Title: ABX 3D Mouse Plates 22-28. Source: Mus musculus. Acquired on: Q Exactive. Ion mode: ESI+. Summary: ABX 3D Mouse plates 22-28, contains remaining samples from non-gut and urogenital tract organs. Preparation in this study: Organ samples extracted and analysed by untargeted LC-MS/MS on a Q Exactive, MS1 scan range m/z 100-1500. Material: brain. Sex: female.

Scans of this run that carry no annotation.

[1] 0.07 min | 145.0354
84.960 [10]
97.008 [5]
121.966 [10]
122.019 [100]

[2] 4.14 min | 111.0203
70.942 [44]
70.958 [9]
87.004 [39]
88.004 [100]
88.953 [13]
89.002 [28]
97.010 [36]
98.007 [6]

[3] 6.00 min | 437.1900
52.517 [6]
53.357 [5]
58.685 [6]
91.912 [14]
173.774 [6]
180.379 [6]
314.700 [6]
437.193 [100]

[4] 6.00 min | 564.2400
136.931 [4]
154.942 [18]
172.953 [8]
210.968 [22]
228.980 [15]
367.196 [47]
503.188 [100]
504.190 [15]

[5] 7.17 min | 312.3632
57.070 [11]
84.960 [7]
95.085 [7]
160.060 [8]
186.954 [7]
201.844 [8]
312.362 [100]

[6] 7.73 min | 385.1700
131.000 [17]
140.985 [41]
143.000 [19]
153.992 [11]
155.000 [10]
157.016 [12]
167.001 [17]
169.016 [15]
170.995 [37]
174.990 [43]
177.021 [18]
183.032 [10]
185.011 [25]
186.990 [12]
189.006 [91]
190.999 [13]
191.037 [11]
193.016 [9]
197.011 [17]
199.026 [10]
201.005 [11]
203.021 [17]
205.016 [16]
207.032 [10]
209.011 [21]
211.027 [26]
215.020 [16]
217.053 [10]
223.027 [17]
231.069 [10]
235.027 [10]
237.043 [16]
249.042 [10]
251.057 [11]
271.100 [11]
385.168 [100]

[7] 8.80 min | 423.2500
116.972 [26]
116.985 [25]
131.001 [17]
140.001 [6]
143.001 [17]
145.016 [30]
155.037 [9]
157.016 [8]
158.996 [41]
167.037 [18]
170.996 [28]
171.031 [6]
173.011 [57]
174.990 [86]
177.005 [40]
181.052 [25]
185.011 [24]
185.047 [5]
187.027 [26]
189.006 [95]
191.022 [17]
195.068 [19]
199.026 [17]
201.041 [6]
203.021 [28]
213.043 [9]
217.037 [10]
227.059 [6]
237.115 [17]
243.088 [4]
278.975 [4]
319.752 [5]
341.199 [72]
359.209 [100]
377.220 [39]

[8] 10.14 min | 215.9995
59.967 [5]
87.977 [100]
173.989 [56]

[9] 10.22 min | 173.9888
61.915 [20]
66.974 [18]
118.967 [83]
125.883 [23]
132.081 [100]
159.104 [27]

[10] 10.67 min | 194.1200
53.970 [4]
58.066 [18]
87.977 [11]
135.044 [55]
194.117 [100]

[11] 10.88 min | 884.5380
79.926 [6]
80.076 [5]
87.977 [41]
112.071 [5]
120.927 [5]
173.989 [100]
216.001 [43]
225.251 [5]
243.263 [6]
275.856 [7]
283.872 [6]
363.924 [7]
535.957 [7]
672.339 [6]
818.442 [7]

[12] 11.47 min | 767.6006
252.270 [11]
264.269 [100]
265.272 [21]
282.280 [8]
